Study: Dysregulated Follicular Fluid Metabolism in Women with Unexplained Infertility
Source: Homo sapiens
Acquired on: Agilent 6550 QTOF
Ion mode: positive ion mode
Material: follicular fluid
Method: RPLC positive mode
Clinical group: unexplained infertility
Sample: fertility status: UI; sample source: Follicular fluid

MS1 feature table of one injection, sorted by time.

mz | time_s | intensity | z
144.9803 | 1064 | 4.0e2 | -
155.1056 | 1064 | 3.8e2 | -
130.9786 | 1065 | 2.1e3 | -
160.0534 | 1065 | 1.1e3 | -
189.9703 | 1065 | 7.7e2 | -
117.0488 | 1065 | 4.7e2 | -
190.0480 | 1065 | 3.8e2 | -
282.0800 | 1065 | 3.4e2 | -
182.0782 | 1065 | 3.4e2 | -
172.0165 | 1068 | 7.5e2 | -
160.0027 | 1068 | 4.3e2 | -
258.9274 | 1068 | 3.8e2 | -
216.9673 | 1068 | 3.4e2 | -
159.9733 | 1068 | 3.2e2 | -
134.0598 | 1068 | 3.0e2 | -
110.0698 | 1070 | 1.3e3 | -
315.0122 | 1070 | 1.1e3 | -
187.0621 | 1070 | 5.3e2 | -
316.9689 | 1070 | 3.9e2 | -
136.9647 | 1070 | 2.5e2 | -
149.0582 | 1072 | 7.5e2 | -
137.0228 | 1072 | 7.0e2 | -
218.0213 | 1072 | 5.8e2 | -
167.0667 | 1072 | 5.0e2 | -
123.1158 | 1072 | 3.8e2 | -
144.0413 | 1072 | 3.3e2 | -
113.9630 | 1073 | 1.4e3 | -
198.0054 | 1073 | 4.4e2 | -
192.0172 | 1073 | 3.1e2 | -
148.9439 | 1074 | 2.9e3 | -
149.0683 | 1074 | 7.7e2 | -
120.0468 | 1074 | 7.2e2 | -
116.1059 | 1074 | 2.7e2 | -
144.9962 | 1075 | 4.5e2 | -
148.0407 | 1076 | 5.5e2 | -
173.9981 | 1076 | 3.2e2 | -
146.9484 | 1076 | 2.8e2 | -
206.9853 | 1077 | 9.5e2 | -
109.0278 | 1077 | 4.6e2 | -
163.0724 | 1079 | 5.8e2 | -
157.0809 | 1079 | 5.7e2 | -
167.0693 | 1079 | 5.1e2 | -
436.8529 | 1079 | 2.8e2 | -
140.0686 | 1081 | 4.2e2 | -
144.0640 | 1081 | 4.1e2 | -
193.0474 | 1081 | 3.2e2 | -
195.1193 | 1082 | 5.0e2 | -
164.0465 | 1082 | 4.0e2 | -
192.8439 | 1082 | 2.9e2 | -
166.0842 | 1082 | 2.8e2 | -
127.0369 | 1083 | 1.3e3 | -
279.2301 | 1083 | 6.1e2 | -
199.0443 | 1083 | 3.4e2 | -
310.7576 | 1084 | 3.4e2 | -
238.0961 | 1084 | 3.1e2 | -
164.9194 | 1085 | 1.0e3 | -
187.0637 | 1085 | 4.4e2 | -
114.0153 | 1085 | 4.1e2 | -
141.0893 | 1085 | 3.7e2 | -
125.1038 | 1086 | 5.2e2 | -
156.9757 | 1086 | 3.9e2 | -
202.9990 | 1086 | 3.2e2 | -
208.9532 | 1086 | 2.5e2 | -
258.9267 | 1086 | 2.5e2 | -
191.0825 | 1088 | 4.1e2 | -
145.9656 | 1088 | 4.0e2 | -
147.0447 | 1089 | 1.5e3 | -
200.0923 | 1089 | 5.8e2 | -
194.9629 | 1089 | 4.2e2 | -
179.1050 | 1089 | 3.9e2 | -
231.0823 | 1089 | 3.0e2 | -
139.9869 | 1091 | 3.9e2 | -
235.0737 | 1091 | 3.2e2 | -
151.0380 | 1093 | 4.6e2 | -
172.9880 | 1093 | 4.4e2 | -
310.0750 | 1093 | 3.6e2 | -
133.9719 | 1093 | 3.4e2 | -
265.0585 | 1093 | 3.3e2 | -
300.9148 | 1093 | 2.6e2 | -
161.0592 | 1094 | 6.3e2 | -
237.0638 | 1094 | 4.5e2 | -
240.0838 | 1094 | 4.1e2 | -
140.0691 | 1094 | 4.0e2 | -
190.9404 | 1094 | 3.9e2 | -
284.2928 | 1094 | 3.8e2 | -
134.8857 | 1094 | 3.3e2 | -
136.0390 | 1095 | 4.9e2 | -
117.9947 | 1095 | 4.5e2 | -
167.0685 | 1095 | 4.2e2 | -
205.0472 | 1095 | 4.1e2 | -
171.0610 | 1096 | 5.2e2 | -
125.1058 | 1097 | 4.9e2 | -
281.2455 | 1097 | 4.2e2 | -
256.8189 | 1097 | 3.9e2 | -
268.0039 | 1097 | 2.7e2 | -
149.0597 | 1098 | 9.1e2 | -
129.0542 | 1098 | 6.3e2 | -
132.9000 | 1098 | 3.7e2 | -
191.9676 | 1098 | 2.8e2 | -
137.0368 | 1099 | 7.0e2 | -
156.0317 | 1099 | 5.5e2 | -
102.9473 | 1099 | 3.2e2 | -
282.0792 | 1100 | 4.5e2 | -
133.0653 | 1100 | 4.2e2 | -
136.9968 | 1100 | 3.3e2 | -
187.0604 | 1102 | 5.3e2 | -
243.9236 | 1102 | 4.2e2 | -
149.9443 | 1102 | 3.8e2 | -
120.0494 | 1104 | 6.5e2 | -
145.0379 | 1104 | 5.7e2 | -
118.0652 | 1104 | 4.1e2 | -
144.9987 | 1104 | 3.6e2 | -
193.0472 | 1104 | 3.6e2 | -
120.1008 | 1104 | 3.5e2 | -
158.0200 | 1104 | 2.9e2 | -
163.0731 | 1105 | 5.7e2 | -
127.1223 | 1106 | 3.4e3 | 1
153.0575 | 1106 | 5.8e2 | -
115.0741 | 1106 | 4.7e2 | -
182.0638 | 1106 | 4.6e2 | -
103.0534 | 1106 | 4.3e2 | -
133.9746 | 1107 | 5.3e2 | -
136.0389 | 1107 | 4.9e2 | -
300.9130 | 1107 | 3.1e2 | -
213.0157 | 1108 | 4.0e2 | -
136.5650 | 1108 | 2.9e2 | -
478.6139 | 1108 | 2.9e2 | -
137.1322 | 1109 | 7.4e2 | -
241.0511 | 1109 | 4.5e2 | -
424.6754 | 1109 | 4.0e2 | -
102.0542 | 1109 | 3.6e2 | -
210.1117 | 1109 | 3.6e2 | -
191.0820 | 1110 | 4.0e2 | -
149.1315 | 1110 | 3.5e2 | -
149.0592 | 1111 | 9.4e2 | -
161.0575 | 1111 | 6.0e2 | -
148.0406 | 1113 | 5.0e2 | -
144.0634 | 1113 | 4.3e2 | -
326.2924 | 1113 | 4.2e2 | -
229.0110 | 1113 | 3.6e2 | -
149.0682 | 1115 | 1.0e3 | -
237.0614 | 1115 | 5.8e2 | -
166.0493 | 1115 | 5.1e2 | -
231.0836 | 1115 | 4.6e2 | -
218.0216 | 1115 | 4.4e2 | -
134.0607 | 1115 | 4.4e2 | -
112.9767 | 1115 | 4.4e2 | -
143.0813 | 1115 | 3.5e2 | -
196.0911 | 1115 | 3.0e2 | -
160.0037 | 1115 | 2.8e2 | -
190.9307 | 1116 | 6.8e2 | -
188.0703 | 1116 | 5.6e2 | -
140.0335 | 1116 | 4.4e2 | -
223.0928 | 1116 | 2.9e2 | -
203.0514 | 1117 | 1.5e3 | -
265.0584 | 1117 | 4.9e2 | -
333.1028 | 1117 | 4.0e2 | -
173.9974 | 1117 | 3.9e2 | -
190.9431 | 1117 | 3.6e2 | -
161.0377 | 1118 | 4.4e2 | -
360.7012 | 1118 | 3.9e2 | -
313.2714 | 1118 | 3.7e2 | -
207.0991 | 1118 | 3.4e2 | -
136.9947 | 1118 | 3.3e2 | -
164.0520 | 1119 | 4.1e2 | -
181.1207 | 1119 | 3.9e2 | -
233.0786 | 1119 | 3.0e2 | -
137.0676 | 1120 | 1.1e3 | -
241.0473 | 1120 | 7.4e2 | -
179.1051 | 1120 | 4.5e2 | -
198.0962 | 1120 | 3.2e2 | -
238.0582 | 1121 | 5.5e2 | -
221.1127 | 1121 | 5.2e2 | -
144.9981 | 1121 | 3.8e2 | -
160.0962 | 1121 | 3.5e2 | -
117.9939 | 1122 | 5.4e2 | -
195.0631 | 1122 | 4.8e2 | -
236.0643 | 1122 | 4.0e2 | -
424.6762 | 1122 | 3.1e2 | -
137.1318 | 1124 | 4.7e2 | -
133.9723 | 1124 | 4.3e2 | -
202.0446 | 1124 | 4.1e2 | -
128.0706 | 1127 | 5.9e2 | -
145.0361 | 1127 | 5.7e2 | -
173.0568 | 1127 | 5.0e2 | -
146.0901 | 1127 | 3.9e2 | -
198.0538 | 1127 | 3.6e2 | -
199.0448 | 1127 | 3.2e2 | -
174.1119 | 1128 | 5.7e2 | -
158.0193 | 1128 | 4.1e2 | -
231.0822 | 1128 | 3.9e2 | -
188.0892 | 1128 | 3.4e2 | -
287.0504 | 1128 | 3.4e2 | -
198.0931 | 1129 | 5.1e2 | -
151.0418 | 1129 | 4.9e2 | -
144.0648 | 1129 | 4.9e2 | -
279.2300 | 1129 | 4.8e2 | -
155.0686 | 1129 | 3.8e2 | -
225.1096 | 1129 | 3.5e2 | -
103.0539 | 1129 | 2.9e2 | -
114.0638 | 1130 | 6.6e2 | -
211.0200 | 1130 | 4.2e2 | -
101.0209 | 1130 | 4.0e2 | -
105.0327 | 1130 | 2.7e2 | -
155.1062 | 1131 | 4.5e2 | -
240.0832 | 1131 | 4.3e2 | -
160.0033 | 1131 | 3.7e2 | -
362.6977 | 1131 | 3.1e2 | -
137.0680 | 1132 | 1.1e3 | -
145.0685 | 1132 | 5.0e2 | -
134.0610 | 1132 | 4.6e2 | -
418.6592 | 1132 | 3.9e2 | -
166.0860 | 1132 | 3.5e2 | -
148.0444 | 1133 | 5.3e2 | -
155.0438 | 1133 | 4.6e2 | -
194.8578 | 1133 | 4.1e2 | -
436.3383 | 1133 | 3.8e2 | -
192.9369 | 1133 | 3.3e2 | -
282.0808 | 1134 | 4.8e2 | -
164.0431 | 1134 | 4.5e2 | -
313.2706 | 1134 | 3.8e2 | -
172.9882 | 1134 | 3.0e2 | -
167.1420 | 1134 | 2.9e2 | -
128.0693 | 1136 | 6.3e2 | -
215.0847 | 1136 | 4.5e2 | -
252.8994 | 1136 | 3.6e2 | -
171.0567 | 1136 | 3.3e2 | -
284.2924 | 1136 | 3.3e2 | -
146.9939 | 1138 | 7.0e2 | -
123.0429 | 1138 | 6.4e2 | -
193.0468 | 1138 | 5.1e2 | -
173.9978 | 1138 | 3.7e2 | -
151.0498 | 1138 | 3.7e2 | -
184.0268 | 1139 | 4.0e2 | -
147.0528 | 1140 | 1.2e3 | -
187.0623 | 1140 | 6.4e2 | -
218.0216 | 1140 | 4.7e2 | -
195.1198 | 1141 | 8.6e2 | -
161.0591 | 1141 | 7.5e2 | -
130.9962 | 1141 | 4.8e2 | -
133.0656 | 1141 | 3.8e2 | -
160.0037 | 1142 | 2.9e2 | -
256.8184 | 1143 | 3.7e2 | -
165.0519 | 1144 | 4.8e2 | -
265.0595 | 1144 | 4.2e2 | -
284.2918 | 1144 | 4.1e2 | -
193.0486 | 1144 | 3.9e2 | -
376.2571 | 1145 | 5.2e2 | -
190.8471 | 1145 | 4.3e2 | -
202.0448 | 1145 | 4.1e2 | -
370.7134 | 1145 | 3.4e2 | -
168.0494 | 1147 | 3.3e2 | -
101.0185 | 1149 | 6.3e2 | -
125.0228 | 1149 | 6.2e2 | -
109.0280 | 1149 | 4.3e2 | -
300.9136 | 1149 | 4.2e2 | -
192.0163 | 1149 | 3.5e2 | -
147.1140 | 1149 | 3.5e2 | -
107.5441 | 1150 | 7.8e2 | -
108.0551 | 1150 | 7.0e2 | -
120.0899 | 1150 | 6.0e2 | -
171.0598 | 1150 | 5.2e2 | -
140.0682 | 1150 | 4.6e2 | -
120.1022 | 1150 | 4.2e2 | -
281.2453 | 1150 | 4.0e2 | -
140.0349 | 1150 | 3.6e2 | -
265.2506 | 1150 | 2.7e2 | -
133.9854 | 1150 | 2.4e2 | -
207.0994 | 1151 | 4.6e2 | -
149.0644 | 1152 | 8.9e2 | -
193.0825 | 1152 | 5.2e2 | -
137.1317 | 1152 | 4.2e2 | -
420.6564 | 1152 | 3.3e2 | -
536.5726 | 1152 | 2.8e2 | -
125.1053 | 1153 | 5.7e2 | -
146.0629 | 1154 | 7.6e2 | -
145.0653 | 1154 | 6.9e2 | -
115.0744 | 1154 | 5.8e2 | -
215.0877 | 1154 | 5.7e2 | -
199.0934 | 1154 | 5.5e2 | -
155.0697 | 1154 | 4.9e2 | -
360.7019 | 1154 | 4.3e2 | -
198.0924 | 1154 | 3.3e2 | -
186.0660 | 1155 | 8.9e2 | -
151.0380 | 1155 | 5.1e2 | -
144.0644 | 1155 | 4.4e2 | -
155.0419 | 1155 | 3.8e2 | -
362.6989 | 1155 | 3.5e2 | -
248.8049 | 1156 | 5.3e2 | -
101.0591 | 1156 | 4.1e2 | -
225.1106 | 1156 | 3.0e2 | -
193.0472 | 1158 | 5.2e2 | -
164.9200 | 1158 | 4.9e2 | -
229.0102 | 1158 | 4.7e2 | -
214.9703 | 1158 | 4.4e2 | -
147.0445 | 1160 | 1.5e3 | -
145.0380 | 1160 | 7.2e2 | -
128.0687 | 1160 | 5.4e2 | -
190.8468 | 1160 | 4.8e2 | -
476.6186 | 1160 | 3.4e2 | -
120.0884 | 1161 | 7.9e2 | -
200.0003 | 1161 | 6.1e2 | -
134.8859 | 1161 | 5.3e2 | -
117.0697 | 1161 | 4.8e2 | -
114.0536 | 1161 | 4.3e2 | -
147.0532 | 1162 | 1.2e3 | -
317.2423 | 1162 | 5.4e2 | -
174.1115 | 1162 | 4.9e2 | -
279.2302 | 1162 | 3.7e2 | -
231.0821 | 1162 | 3.6e2 | -
165.0529 | 1163 | 6.0e2 | -
197.0792 | 1163 | 5.3e2 | -
255.0455 | 1163 | 4.6e2 | -
133.9749 | 1163 | 3.5e2 | -
252.9002 | 1163 | 3.4e2 | -
126.0634 | 1163 | 2.5e2 | -
229.0845 | 1164 | 7.6e2 | -
167.0687 | 1164 | 5.9e2 | -
183.0983 | 1164 | 5.5e2 | -
182.0656 | 1164 | 4.7e2 | -
150.0552 | 1164 | 4.1e2 | -
213.0158 | 1164 | 3.8e2 | -
103.0537 | 1165 | 4.3e2 | -
209.1142 | 1165 | 3.6e2 | -
240.0493 | 1165 | 3.4e2 | -
199.0447 | 1166 | 3.5e2 | -
141.9579 | 1166 | 3.5e2 | -
155.0690 | 1167 | 5.9e2 | -
109.0280 | 1167 | 5.3e2 | -
217.0123 | 1167 | 4.9e2 | -
147.1140 | 1169 | 4.0e2 | -
199.0922 | 1169 | 3.8e2 | -
202.1775 | 1169 | 2.8e2 | -
142.9828 | 1171 | 7.3e2 | -
227.0785 | 1171 | 3.2e2 | -
146.0592 | 1172 | 8.3e2 | -
287.0494 | 1172 | 3.2e2 | -
123.0431 | 1173 | 6.8e2 | -
140.0338 | 1173 | 4.6e2 | -
117.9930 | 1173 | 4.2e2 | -
281.2456 | 1173 | 3.9e2 | -
144.0647 | 1173 | 3.8e2 | -
265.2509 | 1173 | 3.2e2 | -
310.0748 | 1175 | 5.6e2 | -
313.2712 | 1175 | 4.0e2 | -
113.0234 | 1176 | 8.1e2 | -
167.0709 | 1176 | 3.9e2 | -
184.0265 | 1176 | 3.8e2 | -
263.2356 | 1176 | 3.2e2 | -
108.0665 | 1177 | 1.2e3 | -
162.0520 | 1177 | 1.1e3 | -
129.0539 | 1177 | 5.8e2 | -
133.9708 | 1177 | 4.3e2 | -
202.1790 | 1177 | 3.4e2 | -
102.0546 | 1177 | 2.6e2 | -
149.0690 | 1178 | 8.9e2 | -
155.1061 | 1178 | 3.9e2 | -
188.0693 | 1179 | 5.2e2 | -
101.0187 | 1179 | 5.1e2 | -
150.0559 | 1179 | 4.5e2 | -
424.6758 | 1179 | 4.3e2 | -
238.0575 | 1179 | 3.6e2 | -
225.1100 | 1181 | 4.1e2 | -
161.0691 | 1181 | 4.0e2 | -
141.0293 | 1181 | 2.6e2 | -
174.0545 | 1183 | 6.5e2 | -
542.5896 | 1183 | 2.6e2 | -
268.1020 | 1184 | 6.7e2 | -
198.0933 | 1184 | 3.6e2 | -
134.0592 | 1185 | 4.8e2 | -
171.0563 | 1186 | 4.6e2 | -
254.8220 | 1186 | 4.3e2 | -
360.7014 | 1186 | 3.9e2 | -
163.1115 | 1186 | 3.8e2 | -
201.0798 | 1186 | 3.3e2 | -
143.0821 | 1186 | 3.2e2 | -
316.9689 | 1186 | 2.8e2 | -
198.8613 | 1186 | 2.7e2 | -
110.0697 | 1187 | 1.0e3 | -
145.0374 | 1187 | 5.5e2 | -
112.9764 | 1187 | 4.1e2 | -
134.8859 | 1187 | 3.7e2 | -
154.1304 | 1187 | 3.4e2 | -
214.9706 | 1187 | 3.3e2 | -
187.0617 | 1188 | 7.4e2 | -
209.1151 | 1188 | 4.8e2 | -
407.1073 | 1188 | 4.3e2 | -
133.9776 | 1188 | 3.5e2 | -
255.1057 | 1188 | 3.3e2 | -
209.1526 | 1188 | 3.3e2 | -
235.0941 | 1188 | 3.1e2 | -
252.8992 | 1188 | 2.8e2 | -
147.0532 | 1189 | 1.1e3 | -
153.0554 | 1189 | 5.3e2 | -
120.1030 | 1189 | 5.1e2 | -
129.1009 | 1189 | 4.4e2 | -
197.0304 | 1190 | 8.0e2 | -
105.0333 | 1190 | 3.2e2 | -
151.0496 | 1190 | 3.1e2 | -
162.0642 | 1192 | 6.0e2 | -
